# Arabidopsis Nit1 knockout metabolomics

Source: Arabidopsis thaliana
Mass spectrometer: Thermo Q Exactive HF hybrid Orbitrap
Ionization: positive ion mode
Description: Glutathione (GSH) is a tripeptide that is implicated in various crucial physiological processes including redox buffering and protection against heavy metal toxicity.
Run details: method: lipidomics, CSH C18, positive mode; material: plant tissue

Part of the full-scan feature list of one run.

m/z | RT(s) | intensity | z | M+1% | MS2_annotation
760.6987 | 377 | 7.1e6 | 1 | 58 |
885.5541 | 378 | 1.0e7 | 1 | 64 |
610.5416 | 379 | 1.4e8 | 1 | 42 |
784.6615 | 379 | 2.2e7 | 1 | 59 |
575.5040 | 379 | 6.6e6 | 1 | 41 | C37H67O4+
615.4967 | 379 | 4.3e7 | 1 | 42 |
638.5732 | 379 | 8.3e6 | 1 | 40 |
737.6222 | 380 | 1.3e7 | 1 | 52 |
149.0236 | 383 | 2.4e7 | - | - | C8H5O3+
636.5568 | 383 | 6.1e6 | 1 | 40 | DG 36:3, C39H70O5 [M+NH4]+
772.5866 | 384 | 8.0e6 | 1 | 47 |
149.0236 | 385 | 2.5e7 | - | - | C8H5O3+
870.6237 | 386 | 7.1e6 | 1 | 51 | PS 42:3, C48H88NO10P [M+H]+
748.6615 | 386 | 6.2e6 | 1 | 53 | C50H86NO3+
893.5444 | 388 | 1.1e8 | 1 | 74 |
580.5463 | 388 | 1.7e7 | 1 | 44 |
892.5359 | 389 | 6.5e6 | - | - |
149.0236 | 390 | 2.4e7 | - | - | C8H5O3+
636.5575 | 391 | 1.0e7 | 1 | 46 | DG 36:3, C39H70O5 [M+NH4]+
149.0236 | 395 | 3.0e7 | - | - | C8H5O3+
679.6194 | 395 | 1.7e7 | 1 | 68 |
737.6225 | 395 | 7.5e6 | 1 | 52 |
149.0236 | 397 | 3.4e7 | 1 | 9 | C8H5O3+
545.5093 | 397 | 2.4e7 | 1 | 43 |
798.6026 | 397 | 7.1e6 | 1 | 48 | PE 40:3, C45H84NO8P [M+H]+
695.6142 | 397 | 7.1e6 | 1 | 48 |
748.6617 | 397 | 7.0e6 | 1 | 51 |
569.4360 | 397 | 6.5e6 | 1 | 43 | C40H57O2+
784.6616 | 401 | 8.1e7 | 1 | 59 |
749.6244 | 401 | 6.4e7 | 1 | 58 | C53H81O2+
789.6166 | 401 | 2.8e7 | 1 | 58 |
812.6935 | 401 | 8.8e6 | 1 | 60 |
767.6338 | 401 | 6.9e6 | 1 | 58 |
679.6190 | 402 | 1.1e7 | 1 | 57 |
149.0236 | 402 | 2.7e7 | - | - | C8H5O3+
548.5047 | 404 | 6.2e7 | 1 | 39 | C35H66NO3+
844.6889 | 404 | 3.5e7 | 1 | 56 | C48H93NO10 [M+H]+
866.6707 | 406 | 1.6e7 | 1 | 55 | C48H93NO10 [M+Na]+
869.5592 | 406 | 5.9e6 | 1 | 61 |
149.0236 | 408 | 2.5e7 | - | - | C8H5O3+
758.2232 | 410 | 3.7e7 | 1 | 73 |
149.0236 | 410 | 2.6e7 | - | - | C8H5O3+
872.6385 | 411 | 9.2e6 | 1 | 55 | PS 42:2, C48H90NO10P [M+H]+
732.6670 | 414 | 6.4e6 | 1 | 52 | C50H86NO2+
149.0236 | 415 | 2.7e7 | - | - | C8H5O3+
638.5732 | 419 | 8.8e6 | 1 | 48 | DG 36:2, C39H72O5 [M+NH4]+
643.5285 | 419 | 7.3e6 | 1 | 44 |
149.0236 | 422 | 2.8e7 | - | - | C8H5O3+
800.6179 | 423 | 1.3e7 | 1 | 52 | PE 40:2, C45H86NO8P [M+H]+
816.7246 | 423 | 1.0e7 | 1 | 65 |
784.6613 | 426 | 9.9e6 | 1 | 59 |
149.0236 | 427 | 2.8e7 | - | - | C8H5O3+
798.6412 | 428 | 6.3e6 | 1 | 62 |
747.6818 | 429 | 2.2e7 | 1 | 61 |
805.6848 | 429 | 1.2e7 | 1 | 62 |
800.7295 | 429 | 1.1e7 | 1 | 62 |
149.0236 | 430 | 3.3e7 | - | - | C8H5O3+
765.6922 | 430 | 1.5e7 | 1 | 63 |
747.6091 | 432 | 1.8e7 | 1 | 57 |
787.6013 | 432 | 8.6e6 | 1 | 57 |
782.6458 | 433 | 2.1e7 | 1 | 60 |
871.5750 | 434 | 1.1e9 | 1 | 62 |
217.8897 | 434 | 1.1e7 | 2 | 21 |
826.6336 | 434 | 9.5e6 | 1 | 49 | PE 42:3, C47H88NO8P [M+H]+
217.8965 | 434 | 6.9e6 | 2 | 19 |
218.1402 | 434 | 6.9e6 | - | - |
149.0235 | 438 | 2.6e7 | - | - | C8H5O3+
893.5562 | 438 | 1.2e7 | 1 | 59 |
747.6815 | 438 | 7.8e6 | 1 | 58 |
682.6353 | 438 | 7.7e6 | 1 | 47 | C42H83NO5 [M+H]+
149.0236 | 442 | 2.8e7 | - | - | C8H5O3+
872.7183 | 444 | 3.5e7 | 1 | 53 |
747.6090 | 444 | 1.4e7 | 1 | 63 |
894.7015 | 444 | 8.5e6 | 1 | 52 |
832.2423 | 445 | 1.9e8 | 1 | 79 |
854.6883 | 445 | 3.0e7 | 1 | 60 | C53H92NO7+
814.6722 | 445 | 1.1e7 | 1 | 63 |
871.5748 | 446 | 4.6e8 | 1 | 62 |
783.6493 | 446 | 8.3e6 | - | - |
579.5355 | 446 | 1.1e7 | 1 | 49 | C37H71O4+
648.6089 | 447 | 2.2e8 | 1 | 52 |
614.5737 | 447 | 2.9e7 | 1 | 34 |
613.5715 | 447 | 2.8e7 | - | - |
630.5982 | 447 | 1.1e7 | 1 | 49 |
893.5563 | 447 | 1.6e7 | 1 | 54 |
619.5280 | 447 | 8.1e6 | 1 | 41 |
784.6593 | 448 | 8.8e6 | 1 | 49 |
782.6459 | 450 | 1.6e7 | - | - |
149.0236 | 451 | 3.2e7 | - | - | C8H5O3+
620.5777 | 451 | 6.7e6 | 1 | 46 | C43H74NO+
666.6410 | 453 | 8.2e6 | 1 | 41 |
301.1415 | 457 | 6.3e6 | 1 | 19 |
822.6234 | 459 | 8.3e6 | 1 | 58 |
149.0236 | 460 | 3.1e7 | - | - | C8H5O3+
768.6669 | 461 | 2.6e8 | 1 | 59 |
828.6493 | 461 | 3.7e7 | 1 | 55 | PE 42:2, C47H90NO8P [M+H]+
732.6669 | 461 | 1.2e7 | 1 | 56 | C50H86NO2+
751.6400 | 461 | 1.0e7 | 1 | 57 | C53H83O2+
773.6215 | 462 | 1.9e7 | 1 | 54 |
630.5984 | 463 | 6.1e6 | 1 | 56 |
648.6091 | 464 | 1.4e8 | 1 | 51 |
613.5717 | 464 | 1.3e7 | 1 | 47 |
149.0236 | 468 | 2.9e7 | - | - | C8H5O3+
149.0236 | 470 | 3.0e7 | - | - | C8H5O3+
861.6595 | 472 | 8.5e6 | 1 | 57 |
856.7043 | 472 | 2.7e7 | 1 | 58 |
668.6565 | 472 | 8.9e6 | 1 | 49 |
149.0236 | 474 | 3.2e7 | 1 | 10 | C8H5O3+
906.2618 | 476 | 3.3e8 | 1 | 87 |
130.1593 | 476 | 2.2e7 | 1 | 11 | C8H20N+
149.0236 | 479 | 3.0e7 | - | - | C8H5O3+
301.1415 | 479 | 7.2e6 | - | - |
642.6043 | 484 | 8.2e7 | 1 | 44 | DG 36:0, C39H76O5 [M+NH4]+
607.5669 | 484 | 4.9e7 | 1 | 43 | C39H75O4+
647.5595 | 484 | 3.2e7 | 1 | 45 |
814.6723 | 484 | 2.5e7 | 1 | 60 |
341.3055 | 484 | 7.5e6 | 1 | 26 |
149.0236 | 486 | 2.9e7 | - | - | C8H5O3+
149.0236 | 489 | 3.1e7 | - | - | C8H5O3+
301.1415 | 489 | 6.7e6 | 1 | 18 |
694.6724 | 492 | 6.8e6 | 1 | 51 |
149.0236 | 494 | 3.2e7 | - | - | C8H5O3+
688.6407 | 494 | 7.5e6 | 1 | 54 | C48H82NO+
537.4453 | 497 | 8.6e7 | 1 | 37 |
832.7042 | 497 | 5.8e7 | 1 | 59 | Sitoindoside I, C51H90O7 [M+NH4]+
397.3835 | 497 | 2.7e7 | 1 | 31 |
856.6804 | 497 | 1.1e7 | 1 | 53 | PE 44:2, C49H94NO8P [M+H]+
695.6141 | 497 | 9.8e6 | 1 | 54 |
837.6594 | 497 | 8.5e6 | 1 | 58 |
536.4384 | 497 | 4.7e7 | - | - |
581.4362 | 499 | 9.1e6 | 1 | 46 | C41H57O2+
716.6723 | 500 | 2.0e9 | 1 | 56 |
681.6347 | 500 | 2.0e8 | 1 | 56 |
698.6615 | 500 | 7.8e7 | 1 | 52 |
149.0236 | 500 | 2.4e7 | - | - | C8H5O3+
179.1646 | 500 | 2.1e7 | 2 | 14 |
179.1697 | 500 | 1.4e7 | 2 | 13 |
850.6185 | 500 | 1.4e7 | 1 | 68 |
341.3208 | 500 | 1.2e7 | 1 | 24 | C25H41+
179.4152 | 500 | 1.2e7 | - | - |
409.3835 | 500 | 1.2e7 | 1 | 32 | C30H49+
477.4462 | 500 | 1.1e7 | 1 | 40 | C35H57+
217.1954 | 500 | 9.3e6 | 1 | 17 | C16H25+
381.3521 | 500 | 9.2e6 | 1 | 30 | C28H45+
149.1328 | 500 | 8.6e6 | 1 | 13 |
327.3051 | 500 | 8.3e6 | 1 | 31 | C24H39+
531.4934 | 500 | 7.3e6 | 1 | 36 |
179.4203 | 500 | 7.3e6 | - | - |
259.2425 | 500 | 7.0e6 | 1 | 19 |
676.6045 | 500 | 7.0e6 | - | - | C46H78NO2+
191.1797 | 500 | 6.7e6 | - | - |
189.1640 | 500 | 6.4e6 | 1 | 16 |
205.1954 | 500 | 5.9e6 | 1 | 16 |
721.6264 | 502 | 9.2e7 | 1 | 57 |
980.2805 | 505 | 2.5e8 | 1 | 94 |
714.6563 | 507 | 1.8e7 | 1 | 55 |
864.6342 | 509 | 1.5e8 | 1 | 63 |
886.6155 | 509 | 1.9e7 | 1 | 63 |
812.6565 | 511 | 1.2e7 | 1 | 57 |
890.7247 | 511 | 1.7e7 | 1 | 66 |
149.0236 | 516 | 3.7e7 | - | - | C8H5O3+
301.1414 | 518 | 6.4e6 | 1 | 17 |
149.0236 | 519 | 3.9e7 | - | - | C8H5O3+
716.6719 | 520 | 1.5e7 | 1 | 58 |
768.6668 | 522 | 8.0e7 | 1 | 60 |
773.6215 | 522 | 1.4e7 | 1 | 55 |
751.6396 | 522 | 1.1e7 | 1 | 56 | C53H83O2+
149.0236 | 523 | 4.0e7 | - | - | C8H5O3+
659.6113 | 525 | 1.7e7 | 1 | 51 |
654.6560 | 526 | 3.9e7 | 1 | 51 | C45H84NO+
619.6187 | 526 | 1.1e7 | 1 | 47 | C45H79+
149.0236 | 527 | 3.7e7 | 1 | 10 | C8H5O3+
1054.2997 | 530 | 3.3e8 | 1 | 103 |
301.1415 | 532 | 9.3e6 | - | - |
897.6960 | 534 | 9.4e6 | 1 | 63 | C57H94O6 [M+Na]+
892.7407 | 535 | 2.8e7 | 1 | 64 | TG 54:8, C57H94O6 [M+NH4]+
149.0236 | 538 | 3.5e7 | - | - | C8H5O3+
149.0236 | 540 | 3.2e7 | - | - | C8H5O3+
789.6890 | 547 | 4.1e7 | 1 | 61 |
784.7350 | 548 | 8.8e8 | 1 | 61 |
749.6972 | 548 | 6.7e7 | 1 | 61 |
766.7239 | 548 | 2.9e7 | 1 | 57 |
196.1801 | 548 | 9.1e6 | 2 | 17 |
149.0236 | 552 | 3.6e7 | - | - | C8H5O3+
301.1414 | 553 | 7.1e6 | 1 | 20 |
1128.3184 | 555 | 2.2e8 | 1 | 109 |
125.5882 | 555 | 8.8e6 | 3 | 17 |
125.4772 | 555 | 8.6e6 | 3 | 13 |
782.7186 | 555 | 8.0e6 | 1 | 63 |
125.3661 | 555 | 7.8e6 | 3 | 27 |
766.6512 | 557 | 6.9e8 | 1 | 58 |
771.6055 | 557 | 4.1e7 | 1 | 56 |
749.6243 | 557 | 2.2e7 | 1 | 66 |
191.6592 | 557 | 6.9e6 | 2 | 15 |
894.7560 | 559 | 2.6e7 | 1 | 63 |
868.7406 | 559 | 8.0e6 | 1 | 60 | TG 52:6, C55H94O6 [M+NH4]+
149.0236 | 561 | 3.3e7 | 1 | 9 | C8H5O3+
149.0236 | 564 | 3.4e7 | - | - | C8H5O3+
301.1416 | 568 | 1.3e7 | 1 | 17 |
149.0236 | 571 | 4.2e7 | - | - | C8H5O3+
722.7192 | 572 | 6.4e7 | 1 | 55 | C50H92NO+
687.6819 | 572 | 9.1e6 | 1 | 57 |
727.6743 | 572 | 1.0e7 | 1 | 58 |
149.0236 | 579 | 3.8e7 | - | - | C8H5O3+
301.1415 | 579 | 1.0e7 | 1 | 17 |
870.7564 | 581 | 9.3e6 | 1 | 65 | TG 52:5, C55H96O6 [M+NH4]+
896.7720 | 581 | 9.3e6 | 1 | 68 | TG 54:6, C57H98O6 [M+NH4]+
149.0236 | 582 | 3.7e7 | - | - | C8H5O3+
149.0236 | 584 | 3.9e7 | - | - | C8H5O3+
149.0236 | 588 | 4.7e7 | 1 | 9 | C8H5O3+
852.7975 | 590 | 7.7e7 | 1 | 67 |
812.7295 | 593 | 6.7e6 | 1 | 57 |
690.6201 | 594 | 8.9e7 | 1 | 51 |
395.3679 | 594 | 5.5e7 | 1 | 31 |
149.0236 | 594 | 4.2e7 | - | - | C8H5O3+
695.5753 | 594 | 2.7e7 | 1 | 51 |
409.3835 | 596 | 9.3e7 | 1 | 32 | C30H49+
704.6356 | 596 | 7.2e7 | 1 | 51 | C48H82NO2+
709.5908 | 596 | 3.0e7 | 1 | 54 |
301.1416 | 601 | 8.8e6 | 1 | 17 |
149.0236 | 602 | 4.0e7 | - | - | C8H5O3+
149.0236 | 604 | 4.2e7 | - | - | C8H5O3+
834.7142 | 604 | 1.5e7 | 1 | 64 |
704.6357 | 605 | 2.9e7 | 1 | 56 | C48H82NO2+
409.3835 | 605 | 2.9e7 | 1 | 34 | C30H49+
709.5910 | 605 | 1.2e7 | 1 | 55 |
718.6513 | 607 | 1.0e8 | 1 | 55 | C49H84NO2+
678.6199 | 607 | 5.2e7 | 1 | 53 |
383.3678 | 607 | 4.0e7 | 1 | 31 | C28H47+
723.6064 | 607 | 3.1e7 | 1 | 54 |
683.5753 | 607 | 8.9e6 | 1 | 53 |
423.3991 | 607 | 1.4e8 | 1 | 33 | C31H51+
149.0236 | 607 | 4.8e7 | - | - | C8H5O3+
1014.8294 | 607 | 7.3e6 | 1 | 73 |
301.1415 | 612 | 7.4e6 | 1 | 18 |
790.7816 | 613 | 1.3e7 | 1 | 62 |
692.6357 | 617 | 2.8e8 | 1 | 53 | C47H82NO2+
397.3835 | 617 | 2.1e8 | 1 | 32 |
697.5906 | 617 | 4.1e7 | 1 | 56 |
545.5091 | 619 | 8.2e6 | - | - |
840.7606 | 620 | 1.4e7 | 1 | 63 |
699.5974 | 620 | 5.9e6 | - | - |
149.0236 | 621 | 4.6e7 | - | - | C8H5O3+
395.3679 | 621 | 2.4e7 | 1 | 31 |
409.3834 | 621 | 1.0e8 | 1 | 32 | C30H49+
706.6510 | 621 | 4.2e7 | 1 | 55 | C48H84NO2+
711.6063 | 622 | 2.0e7 | 1 | 54 |
301.1416 | 626 | 9.1e6 | 1 | 17 |
409.3835 | 630 | 3.3e7 | 1 | 33 | C30H49+
706.6513 | 630 | 1.6e7 | 1 | 53 | C48H84NO2+
711.6067 | 630 | 9.6e6 | 1 | 51 |
423.3991 | 631 | 7.8e7 | 1 | 34 | C31H51+
720.6670 | 631 | 3.8e7 | 1 | 54 | C49H86NO2+
383.3678 | 631 | 3.0e7 | 1 | 32 | C28H47+
680.6356 | 631 | 2.4e7 | 1 | 48 |
725.6221 | 631 | 1.7e7 | 1 | 52 | C49H82NaO2+
685.5908 | 631 | 6.0e6 | 1 | 49 |
301.1415 | 635 | 7.4e6 | 1 | 18 |
149.0236 | 640 | 4.6e7 | - | - | C8H5O3+
842.7766 | 640 | 1.5e7 | 1 | 63 |
545.5091 | 640 | 1.2e7 | 1 | 42 |
397.3834 | 643 | 2.8e8 | 1 | 33 |
694.6513 | 643 | 2.0e8 | 1 | 53 | C47H80O2 [M+NH4]+
699.6062 | 643 | 3.5e7 | 1 | 52 |
880.7919 | 645 | 6.7e6 | 1 | 65 |
149.0236 | 646 | 4.2e7 | - | - | C8H5O3+
149.0236 | 651 | 4.7e7 | 1 | 9 | C8H5O3+
149.0236 | 654 | 4.3e7 | 1 | 9 | C8H5O3+
149.0236 | 656 | 4.9e7 | - | - | C8H5O3+
869.8345 | 657 | 2.3e7 | 1 | 59 |
908.8236 | 657 | 1.2e7 | 1 | 68 |
874.7896 | 657 | 6.6e6 | 1 | 55 |
545.5092 | 662 | 2.2e7 | 1 | 44 |
818.7767 | 662 | 2.2e7 | 1 | 60 |
823.7319 | 662 | 9.4e6 | 1 | 63 |
149.0236 | 666 | 4.4e7 | - | - | C8H5O3+
425.8021 | 666 | 6.1e6 | 2 | 54 |
908.8236 | 666 | 7.1e6 | 1 | 71 |
545.5092 | 668 | 1.3e7 | 1 | 43 |
397.3836 | 668 | 1.1e7 | 1 | 32 |
1020.8764 | 668 | 5.9e6 | 1 | 77 |
948.8549 | 670 | 6.8e6 | 1 | 73 |
149.0236 | 671 | 4.5e7 | 1 | 9 | C8H5O3+
910.8392 | 676 | 9.2e6 | 1 | 69 |
367.3365 | 677 | 8.5e6 | 1 | 29 |
149.0236 | 678 | 4.4e7 | - | - | C8H5O3+
301.1415 | 680 | 1.2e7 | - | - |
149.0236 | 681 | 4.5e7 | 1 | 9 | C8H5O3+
149.0236 | 684 | 5.4e7 | 1 | 9 | C8H5O3+
910.8391 | 684 | 7.0e6 | 1 | 68 |
784.5501 | 685 | 8.3e6 | 1 | 47 | C43H79NO9P+
392.7785 | 685 | 6.5e6 | 2 | 41 |
149.0236 | 687 | 4.8e7 | - | - | C8H5O3+
976.8863 | 689 | 6.3e7 | 1 | 76 |
981.8416 | 689 | 7.8e6 | 1 | 78 |
149.0236 | 693 | 4.5e7 | - | - | C8H5O3+
149.0236 | 695 | 6.3e7 | 1 | 9 | C8H5O3+
886.8390 | 697 | 6.2e6 | 1 | 70 |
369.3522 | 699 | 1.2e9 | 1 | 30 | C27H45+
729.6532 | 699 | 2.4e7 | 1 | 54 |
1076.0160 | 699 | 1.3e7 | 1 | 84 |
243.2111 | 699 | 6.2e6 | 1 | 19 | C18H27+
724.6983 | 700 | 4.0e8 | 1 | 53 | CE 22:1, C49H86O2 [M+NH4]+
161.1327 | 700 | 7.7e6 | 1 | 12 | C12H17+
149.0236 | 704 | 4.5e7 | - | - | C8H5O3+
926.8704 | 704 | 7.5e6 | 1 | 69 |
886.8388 | 704 | 6.8e6 | 1 | 71 |
978.9023 | 706 | 7.8e7 | 1 | 75 |
983.8573 | 706 | 8.8e6 | 1 | 73 |
681.6348 | 706 | 6.8e6 | 1 | 51 |
914.8705 | 708 | 1.5e7 | 1 | 67 |
149.0236 | 709 | 4.9e7 | 1 | 9 | C8H5O3+
301.1415 | 710 | 9.3e6 | - | - |
1044.9492 | 713 | 3.7e7 | 1 | 80 |
149.0236 | 716 | 5.2e7 | 1 | 10 | C8H5O3+
980.9175 | 717 | 9.1e6 | 1 | 80 |
914.8706 | 717 | 6.0e6 | 1 | 69 |
954.9019 | 719 | 7.3e7 | 1 | 72 |
916.8855 | 719 | 2.3e7 | 1 | 72 |
681.6347 | 719 | 8.2e6 | 1 | 55 |
1046.9648 | 721 | 4.0e7 | 1 | 79 |
149.0236 | 722 | 7.0e7 | - | - | C8H5O3+
983.9365 | 722 | 9.2e6 | - | - |
942.9017 | 725 | 2.1e7 | 1 | 72 |
982.9334 | 725 | 1.7e7 | 1 | 74 |
892.8860 | 725 | 1.3e7 | 1 | 70 |
1022.9648 | 727 | 3.1e7 | 1 | 79 |
984.9480 | 728 | 1.0e7 | 1 | 70 |
970.9334 | 730 | 1.4e7 | 1 | 67 |
1010.9648 | 730 | 6.9e6 | 1 | 68 |
1050.9962 | 732 | 6.0e6 | 1 | 82 |
149.0236 | 732 | 6.5e7 | 1 | 9 | C8H5O3+
960.9489 | 732 | 8.5e6 | 1 | 75 |
998.9646 | 734 | 1.4e7 | 1 | 80 |
149.0236 | 737 | 6.5e7 | 1 | 8 | C8H5O3+
478.3899 | 737 | 5.9e6 | 1 | 30 | C29H52NO4+
1026.9960 | 737 | 5.9e6 | 1 | 76 |
1067.0274 | 737 | 9.9e6 | 1 | 81 |
149.0236 | 739 | 6.2e7 | - | - | C8H5O3+
1095.0588 | 740 | 1.2e7 | 1 | 90 |
369.3521 | 742 | 7.1e7 | 1 | 31 | C27H45+
1045.0063 | 742 | 2.6e7 | 1 | 79 |
1027.9796 | 742 | 5.9e6 | 1 | 81 |
366.2645 | 742 | 1.3e7 | 1 | 22 | C21H36NO4+
149.0236 | 745 | 7.1e7 | 1 | 9 | C8H5O3+
149.0236 | 747 | 8.7e7 | 1 | 8 | C8H5O3+
279.1595 | 749 | 1.3e8 | 1 | 18 |
205.0863 | 749 | 2.3e7 | - | - | C12H13O3+
150.0269 | 749 | 7.0e6 | - | - |
158.0273 | 752 | 1.4e7 | - | - |
149.0236 | 755 | 9.0e7 | 1 | 8 | C8H5O3+
391.2849 | 755 | 2.3e7 | 1 | 26 |
150.0269 | 757 | 6.6e6 | - | - |
130.1593 | 761 | 5.2e7 | 1 | 0 | C8H20N+
301.1415 | 761 | 1.8e7 | 1 | 19 |
228.1054 | 761 | 7.5e6 | 1 | 9 | C11H18NO2S+
226.9518 | 762 | 9.4e6 | 1 | 4 |
186.0584 | 763 | 4.3e7 | 1 | 7 |
